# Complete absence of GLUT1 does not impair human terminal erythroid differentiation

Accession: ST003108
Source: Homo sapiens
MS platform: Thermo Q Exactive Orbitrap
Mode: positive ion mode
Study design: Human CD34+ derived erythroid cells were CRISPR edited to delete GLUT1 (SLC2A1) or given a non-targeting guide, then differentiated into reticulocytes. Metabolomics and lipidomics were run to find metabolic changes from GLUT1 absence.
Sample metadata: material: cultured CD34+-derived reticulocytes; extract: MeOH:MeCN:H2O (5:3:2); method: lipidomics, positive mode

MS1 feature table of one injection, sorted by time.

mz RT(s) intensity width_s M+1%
295.1904 260 3.4e4 100 -
245.0562 260 2.7e4 57 -
240.1229 260 2.4e4 18 -
244.1544 260 2.3e4 39 -
378.2174 261 1.0e5 78 -
415.1519 261 1.0e5 103 26
184.1697 261 9.6e4 91 -
185.1173 261 4.9e4 97 -
170.1651 261 4.4e4 157 -
181.1700 261 4.0e4 99 -
157.0860 261 3.9e4 97 -
505.1983 261 3.5e4 95 -
339.2895 261 2.9e4 78 -
311.2216 261 2.7e4 22 -
263.2369 261 2.6e4 46 -
241.1797 261 2.5e4 89 -
499.2460 261 2.5e4 21 -
320.2068 261 2.1e4 10 -
290.1598 262 1.1e5 81 -
574.3165 262 8.5e4 80 -
181.1223 262 6.8e4 94 -
262.1499 262 5.7e4 49 -
165.0911 262 4.6e4 89 -
177.1274 262 4.5e4 89 -
643.3462 262 4.0e4 78 -
252.1311 262 2.8e4 5 -
287.1488 262 2.7e4 36 -
357.1908 262 2.5e4 10 -
327.0082 262 2.4e4 7 -
173.1173 262 2.4e4 25 -
265.2162 262 2.4e4 93 -
294.2065 262 2.3e4 8 -
225.1125 264 3.3e4 66 -
315.1804 264 3.0e4 74 -
353.3414 264 2.8e4 100 -
180.1383 264 2.7e4 50 -
629.1947 264 2.2e4 10 -
267.1224 264 2.2e4 8 -
177.0910 265 3.4e4 76 -
528.3217 265 2.4e4 12 -
208.1180 266 7.2e4 77 -
234.1489 266 2.8e4 10 -
268.1544 266 2.5e4 20 -
212.1645 266 2.2e4 7 -
265.1434 268 6.7e4 93 -
149.0598 268 5.6e4 94 -
239.1642 268 3.8e4 90 -
163.1117 268 3.4e4 99 -
170.1540 269 1.2e5 91 -
225.1962 269 8.9e4 95 -
137.0961 269 7.8e4 87 -
183.0782 269 7.3e4 111 -
274.2740 269 6.4e4 81 -
229.1435 269 5.9e4 94 -
239.1277 269 5.8e4 95 -
274.1648 269 5.2e4 77 -
348.2016 269 4.6e4 77 -
196.1333 269 4.5e4 93 -
166.0863 269 4.3e4 87 -
297.1697 269 4.2e4 82 -
313.1642 269 3.7e4 77 -
292.1753 269 3.7e4 68 -
218.0099 269 3.5e4 97 -
468.3899 269 3.2e4 100 -
295.1540 269 3.0e4 85 -
193.0860 269 2.9e4 59 -
229.1072 269 2.8e4 17 -
235.1329 269 2.8e4 78 -
255.1033 269 2.3e4 10 -
440.3589 269 2.3e4 17 -
212.0373 270 1.2e5 57 -
202.0924 270 9.9e4 53 -
227.1278 270 7.1e4 94 -
231.0684 270 5.3e4 63 -
255.1592 270 4.3e4 94 -
213.1122 270 4.3e4 87 -
230.0240 270 4.2e4 74 -
271.1540 270 3.6e4 86 -
309.2060 270 3.3e4 57 -
323.1851 270 3.1e4 89 -
226.1438 270 3.0e4 81 -
271.1903 270 2.9e4 80 -
244.1543 270 2.9e4 17 -
505.0830 270 2.8e4 34 -
237.0407 270 2.6e4 80 -
283.1169 270 2.5e4 7 -
239.2006 270 2.5e4 77 -
308.1856 270 2.5e4 13 -
132.1431 270 2.5e4 55 -
183.1128 270 2.3e4 33 -
342.1783 270 2.2e4 10 -
304.1755 272 3.9e4 91 -
493.2585 272 3.7e4 80 -
149.0962 272 3.5e4 90 -
278.1598 272 3.2e4 80 -
430.2436 272 2.8e4 78 -
299.1853 272 2.7e4 83 -
392.2281 273 4.8e4 78 -
283.1903 273 2.9e4 74 -
261.1486 273 2.7e4 10 -
313.2372 273 2.6e4 18 -
147.1168 273 2.5e4 20 -
204.0198 274 1.3e5 73 -
228.0197 274 1.2e5 77 -
163.0754 274 7.0e4 106 -
415.2111 274 4.1e4 83 -
291.0831 274 4.0e4 59 -
272.1493 274 3.4e4 57 -
233.1537 274 3.2e4 74 -
394.2435 274 3.0e4 10 -
277.1798 274 2.8e4 16 -
241.1071 274 2.7e4 51 -
314.1469 274 2.6e4 44 -
213.1596 274 2.5e4 10 -
250.1439 274 2.5e4 12 -
329.1595 274 2.3e4 16 -
149.1325 274 2.0e4 10 -
193.0065 275 1.3e5 61 -
135.0837 275 5.9e4 94 -
197.1174 275 5.3e4 90 -
341.1960 275 4.7e4 85 -
285.1696 275 4.1e4 82 -
374.2173 275 3.5e4 81 -
464.3732 275 3.2e4 63 -
316.1755 275 2.8e4 68 -
339.1801 275 2.7e4 76 -
321.2059 275 2.5e4 21 -
139.0390 275 2.5e4 30 -
399.2496 275 2.5e4 13 -
422.2537 275 2.4e4 23 -
175.1481 275 2.4e4 13 -
254.1750 275 2.4e4 47 -
209.2012 277 8.8e4 156 -
288.0659 277 7.8e4 61 -
252.1676 277 7.2e4 82 -
230.1394 277 3.6e4 87 -
390.2122 277 3.3e4 73 -
464.9525 277 2.7e4 9 -
383.2214 277 2.5e4 21 -
180.1384 277 2.3e4 7 -
721.4134 277 2.3e4 21 -
207.1381 278 3.4e4 93 -
332.1703 278 2.9e4 74 -
332.2066 278 2.7e4 68 -
225.1849 278 2.5e4 10 -
213.1849 278 2.0e4 5 -
277.1434 279 3.6e4 93 -
316.2120 279 2.5e4 14 -
240.1230 279 2.4e4 9 -
188.1282 279 2.3e4 9 -
181.0860 281 4.2e4 77 -
257.1681 281 3.0e4 94 -
502.2355 281 2.8e4 25 -
309.1695 281 2.8e4 74 -
325.1644 281 2.3e4 9 -
285.2060 281 2.2e4 9 -
469.0924 282 5.4e4 43 -
209.1278 282 2.9e4 87 -
358.2201 282 2.9e4 10 -
357.1908 282 2.5e4 10 -
211.0966 283 2.3e4 8 -
678.3634 285 5.5e4 85 -
435.1419 285 5.4e4 42 -
470.0903 285 4.8e4 57 -
471.0885 285 4.2e4 60 -
211.1935 286 1.2e5 56 -
180.1020 286 9.8e4 52 -
256.1841 286 8.5e4 118 -
304.2999 286 5.3e4 29 -
227.2063 286 5.1e4 59 -
451.1193 286 4.6e4 34 -
213.1906 286 4.1e4 52 -
343.2955 286 3.3e4 46 -
164.0919 286 3.0e4 38 -
752.4001 286 2.6e4 5 -
279.1482 287 1.4e5 6 -
206.9921 287 1.4e5 5 -
200.0959 287 1.4e5 6 -
226.0229 287 1.2e5 5 -
217.1114 287 1.2e5 5 -
219.1269 287 1.2e5 5 -
159.0329 287 1.1e5 5 -
239.1062 287 1.0e5 6 -
208.9909 287 9.6e4 5 -
260.1540 287 9.4e4 5 -
211.0125 287 7.9e4 6 -
216.9814 287 7.8e4 6 -
179.0478 287 7.6e4 8 -
263.0917 287 6.8e4 5 -
236.0123 287 6.5e4 6 -
198.0803 287 6.4e4 5 -
175.0643 287 6.2e4 5 -
241.0862 287 6.0e4 6 -
279.1846 287 6.0e4 9 -
176.9832 287 4.6e4 6 -
236.0427 287 4.1e4 47 -
244.0607 287 3.8e4 5 -
277.2849 287 3.7e4 27 -
182.0223 288 1.4e5 6 -
221.2225 288 1.4e5 6 -
202.9943 288 1.3e5 5 -
158.9726 288 1.2e5 6 -
160.0066 288 1.1e5 5 -
143.9810 288 9.5e4 5 -
217.0119 288 9.3e4 12 -
159.9701 288 9.0e4 5 -
142.9913 288 9.0e4 5 -
175.9854 288 8.1e4 5 -
176.9968 288 8.0e4 5 -
216.0169 288 7.9e4 5 -
237.0632 288 7.5e4 5 -
368.4254 288 7.0e4 8 -
241.0361 288 6.7e4 4 -
380.1833 288 6.3e4 6 -
186.0796 288 5.9e4 6 -
127.1231 288 5.8e4 34 -
398.1938 288 5.7e4 5 -
172.9758 288 5.6e4 8 -
165.0511 288 5.2e4 4 -
327.2719 288 2.7e4 6 -
202.2279 290 1.2e5 5 -
239.9779 290 9.8e4 4 -
458.4066 290 8.5e4 5 -
280.9544 290 8.5e4 5 -
365.1058 290 8.4e4 5 -
257.2336 290 5.2e4 5 -
782.5694 290 3.7e4 6 -
282.9496 290 3.6e4 5 -
231.2181 291 1.2e5 5 -
199.1919 291 8.1e4 5 -
362.9573 291 3.1e4 5 -
305.1572 291 2.7e4 8 -
226.9880 292 6.0e4 6 -
205.0652 292 5.4e4 8 -
235.1648 292 3.8e4 5 -
231.0840 292 2.3e4 5 -
447.2703 292 1.8e4 5 -
475.3019 292 1.8e4 5 -
